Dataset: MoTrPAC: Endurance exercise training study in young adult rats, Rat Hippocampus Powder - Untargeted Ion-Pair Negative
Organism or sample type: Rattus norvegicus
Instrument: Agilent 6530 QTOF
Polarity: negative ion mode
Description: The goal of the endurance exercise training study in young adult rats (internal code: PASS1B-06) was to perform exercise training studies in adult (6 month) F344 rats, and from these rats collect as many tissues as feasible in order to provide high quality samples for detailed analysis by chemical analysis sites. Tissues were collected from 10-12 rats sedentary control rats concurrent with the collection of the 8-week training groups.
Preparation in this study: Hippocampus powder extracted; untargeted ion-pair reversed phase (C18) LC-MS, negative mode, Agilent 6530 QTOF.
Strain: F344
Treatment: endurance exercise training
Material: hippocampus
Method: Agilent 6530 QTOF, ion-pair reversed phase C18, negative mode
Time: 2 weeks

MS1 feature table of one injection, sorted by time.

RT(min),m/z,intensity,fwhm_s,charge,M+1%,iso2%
14.91,1042.329,2.2e3,8,-,-,-
14.91,570.243,2.1e3,5,-,-,-
14.91,928.222,1.5e3,7,1,46,-
14.91,1174.879,1.5e3,8,-,-,-
14.91,996.667,1.5e3,9,-,-,-
14.91,1081.637,1.1e3,9,-,-,-
14.91,399.291,8.8e2,9,-,-,-
14.93,949.095,2.9e3,9,1,34,-
14.93,872.387,2.9e3,9,1,59,-
14.93,1049.482,2.7e3,6,1,50,-
14.93,994.278,2.7e3,5,-,-,-
14.93,688.235,2.6e3,9,-,-,-
14.93,1034.066,2.5e3,9,1,48,-
14.93,470.227,2.2e3,9,-,-,-
14.93,957.359,2.2e3,9,-,-,-
14.93,554.261,1.7e3,9,-,-,-
14.93,1119.034,1.6e3,12,-,-,-
14.93,303.211,1.5e3,4,-,-,-
14.93,340.177,1.5e3,4,-,-,-
14.93,611.218,1.4e3,7,-,-,-
14.93,1071.463,1.4e3,8,1,89,-
14.93,977.421,1.4e3,10,1,93,-
14.93,1127.297,1.1e3,8,-,-,-
14.93,770.229,1.1e3,7,-,-,-
14.93,653.185,9.1e2,4,-,-,-
14.93,1062.391,8.7e2,6,-,-,-
14.94,714.243,3.8e3,6,1,28,-
14.94,864.123,3.4e3,9,1,37,-
14.94,597.260,3.4e3,4,-,-,-
14.94,594.256,1.9e3,4,-,-,-
14.94,884.185,1.9e3,7,-,-,-
14.94,1091.528,1.8e3,7,1,65,-
14.94,711.271,1.6e3,6,-,-,-
14.94,799.216,1.5e3,12,-,-,-
14.94,741.753,1.5e3,9,-,-,-
14.94,130.935,1.5e3,9,-,-,-
14.94,1047.464,1.4e3,9,-,-,-
14.96,496.277,3.8e3,9,-,-,-
14.96,1067.530,3.2e3,9,-,-,-
14.96,494.260,2.4e3,9,-,-,-
14.96,1053.260,2.3e3,4,-,-,-
14.96,1025.485,1.8e3,9,-,-,-
14.96,708.294,1.5e3,6,-,-,-
14.96,969.158,1.4e3,7,-,-,-
14.96,1172.562,1.2e3,9,-,-,-
14.96,811.536,9.5e2,9,-,-,-
14.96,1054.130,8.9e2,6,-,-,-
14.98,1069.535,9.8e2,11,-,-,-
14.99,688.326,1.4e3,6,-,-,-
14.99,766.353,8.8e2,10,-,-,-
15.01,684.349,3.1e3,5,-,-,-
15.01,604.354,2.3e3,7,-,-,-
15.01,327.193,2.1e3,6,-,-,-
15.01,861.257,1.8e3,6,-,-,-
15.01,590.392,1.7e3,5,-,-,-
15.01,493.338,1.6e3,15,-,-,-
15.01,647.323,1.4e3,11,-,-,-
15.01,665.093,1.3e3,4,-,-,-
15.01,711.324,1.2e3,9,-,-,-
15.01,946.232,1.1e3,4,-,-,-
15.01,772.305,1.1e3,4,-,-,-
15.01,769.325,1.0e3,5,-,-,-
15.03,578.344,2.8e3,8,-,-,-
15.03,579.348,1.8e3,7,-,-,-
15.03,822.612,1.7e3,26,-,-,-
15.03,390.312,1.4e3,5,-,-,-
15.03,882.530,1.3e3,5,1,47,-
15.03,714.221,1.3e3,12,-,-,-
15.03,1104.132,1.2e3,11,-,-,-
15.03,552.321,1.1e3,6,-,-,-
15.03,621.305,1.1e3,6,-,-,-
15.04,764.225,3.1e3,6,1,29,-
15.04,679.248,3.0e3,6,-,-,-
15.04,591.291,2.4e3,11,1,45,-
15.04,764.087,2.1e3,9,-,-,-
15.04,575.374,2.0e3,23,1,52,-
15.04,362.237,1.8e3,6,-,-,-
15.04,1019.018,1.4e3,7,-,-,-
15.04,934.180,1.3e3,12,-,-,-
15.04,666.298,1.2e3,7,-,-,-
15.04,1052.624,1.1e3,4,-,-,-
15.04,491.322,1.1e3,6,-,-,-
15.04,349.205,1.0e3,7,-,-,-
15.04,692.312,9.4e2,11,-,-,-
15.04,751.276,8.5e2,6,-,-,-
15.04,882.616,8.5e2,36,-,-,-
15.06,826.786,2.7e3,17,-,-,-
15.06,337.206,2.4e3,5,-,-,-
15.06,849.201,2.4e3,5,-,-,-
15.06,679.110,2.3e3,11,1,40,-
15.06,1103.997,1.5e3,6,-,-,-
15.06,934.042,1.3e3,12,-,-,-
15.06,679.304,1.3e3,7,-,-,-
15.06,608.351,1.1e3,10,-,-,-
15.06,644.347,9.6e2,7,-,-,-
15.06,1038.019,9.1e2,15,-,-,-
15.06,1189.117,8.7e2,11,-,-,-
15.08,682.284,3.7e3,6,-,-,-
15.08,594.132,2.7e3,7,1,31,-
15.08,1166.695,2.4e3,16,-,-,-
15.08,342.266,2.1e3,7,-,-,-
15.08,849.064,2.0e3,10,-,-,-
15.08,767.259,1.9e3,5,-,-,-
15.08,568.254,1.6e3,4,-,-,-
15.08,421.205,1.2e3,11,-,-,-
15.08,852.238,1.1e3,4,-,-,-
15.08,797.421,1.0e3,12,1,66,-
15.08,790.589,9.1e2,21,-,-,-
15.08,657.329,8.9e2,7,-,-,-
15.08,474.977,8.9e2,9,-,-,-
15.09,496.313,3.7e3,17,-,-,-
15.09,405.260,3.1e3,7,-,-,-
15.09,307.194,1.7e3,6,-,-,-
15.09,975.499,1.6e3,7,-,-,-
15.09,868.564,1.3e3,5,1,63,-
15.09,1188.980,1.3e3,10,-,-,-
15.09,475.329,1.2e3,15,-,-,-
15.09,502.295,9.6e2,10,-,-,-
15.11,526.294,3.1e3,8,1,33,-
15.11,644.309,1.5e3,6,-,-,-
15.11,711.382,1.2e3,10,-,-,-
15.11,671.354,1.2e3,8,-,-,-
15.11,566.346,9.9e2,11,-,-,-
15.11,732.621,8.9e2,28,-,-,-
15.13,1052.655,3.0e3,6,1,62,-
15.13,1137.630,2.1e3,5,1,44,-
15.13,460.308,1.4e3,5,-,-,-
15.13,820.515,1.2e3,6,-,-,-
15.13,508.222,9.9e2,8,-,-,-
15.13,729.281,9.7e2,7,-,-,-
15.13,568.316,9.1e2,9,-,-,-
15.16,741.808,3.5e3,17,-,-,-
15.16,911.764,3.3e3,16,-,-,-
15.16,381.232,2.5e3,5,-,-,-
15.16,834.532,2.5e3,7,1,57,-
15.16,573.423,2.1e3,7,1,41,-
15.16,629.244,1.8e3,9,-,-,-
15.16,497.314,1.3e3,24,-,-,-
15.16,963.510,1.2e3,10,-,-,-
15.16,956.118,1.1e3,6,-,-,-
15.18,1081.718,2.5e3,16,-,-,-
15.18,432.216,1.5e3,8,-,-,-
15.18,1019.157,1.5e3,12,-,-,-
15.18,680.251,1.4e3,11,-,-,-
15.18,657.278,1.2e3,5,-,-,-
15.18,729.392,1.2e3,15,-,-,-
15.18,545.279,1.1e3,28,-,-,-
15.19,996.742,2.7e3,15,-,-,-
15.19,425.259,2.2e3,5,-,-,-
15.19,570.331,1.8e3,21,-,-,-
15.19,741.395,1.4e3,8,-,-,-
15.19,713.349,1.1e3,8,-,-,-
15.19,708.409,9.4e2,13,-,-,-
15.19,779.410,8.8e2,7,-,-,-
15.19,551.331,8.6e2,8,-,-,-
15.21,743.410,1.6e3,8,1,74,-
15.21,458.349,1.5e3,7,-,-,-
15.21,401.899,1.5e3,12,-,-,-
15.21,651.080,8.6e2,16,-,-,-
15.23,1008.226,3.8e3,6,1,29,-
15.23,563.271,3.2e3,7,-,-,-
15.23,924.371,3.0e3,6,1,46,-
15.23,527.335,2.6e3,6,-,-,-
15.23,571.855,2.2e3,17,-,-,-
15.23,801.234,2.0e3,5,-,-,-
15.23,733.226,1.7e3,5,-,-,-
15.23,886.214,1.6e3,6,-,-,-
15.23,568.329,1.5e3,6,1,51,-
15.23,491.323,1.4e3,7,-,-,-
15.23,971.187,1.2e3,8,-,-,-
15.23,776.428,1.2e3,7,-,-,-
15.23,1056.169,1.1e3,6,-,-,-
15.23,758.350,9.3e2,6,-,-,-
15.23,461.366,9.1e2,6,-,-,-
15.23,734.424,8.7e2,7,-,-,-
15.24,662.366,4.0e3,8,-,-,-
15.24,479.298,4.0e3,6,-,-,-
15.24,673.369,3.1e3,7,1,45,-
15.24,1093.202,2.8e3,5,1,38,-
15.24,1178.180,2.7e3,5,-,-,-
15.24,1104.684,2.6e3,5,1,73,-
15.24,670.392,2.3e3,9,1,44,-
15.24,716.256,2.3e3,7,-,-,-
15.24,652.382,1.9e3,9,1,27,-
15.24,543.326,1.7e3,7,-,-,-
15.24,750.321,1.4e3,4,-,-,-
15.24,1189.663,1.4e3,5,1,64,-
15.24,549.321,1.3e3,5,-,-,-
15.24,760.423,1.2e3,4,-,-,-
15.24,818.204,1.2e3,5,-,-,-
15.24,482.336,1.2e3,6,-,-,-
15.24,631.334,1.1e3,9,-,-,-
15.24,832.516,9.8e2,6,-,-,-
15.24,668.627,9.5e2,31,-,-,-
15.24,566.344,9.3e2,9,-,-,-
15.24,646.359,9.3e2,9,-,-,-
15.24,753.392,9.2e2,22,-,-,-
15.26,684.409,3.2e3,9,1,36,17
15.26,613.288,2.4e3,8,-,-,-
15.26,720.405,1.5e3,11,1,54,-
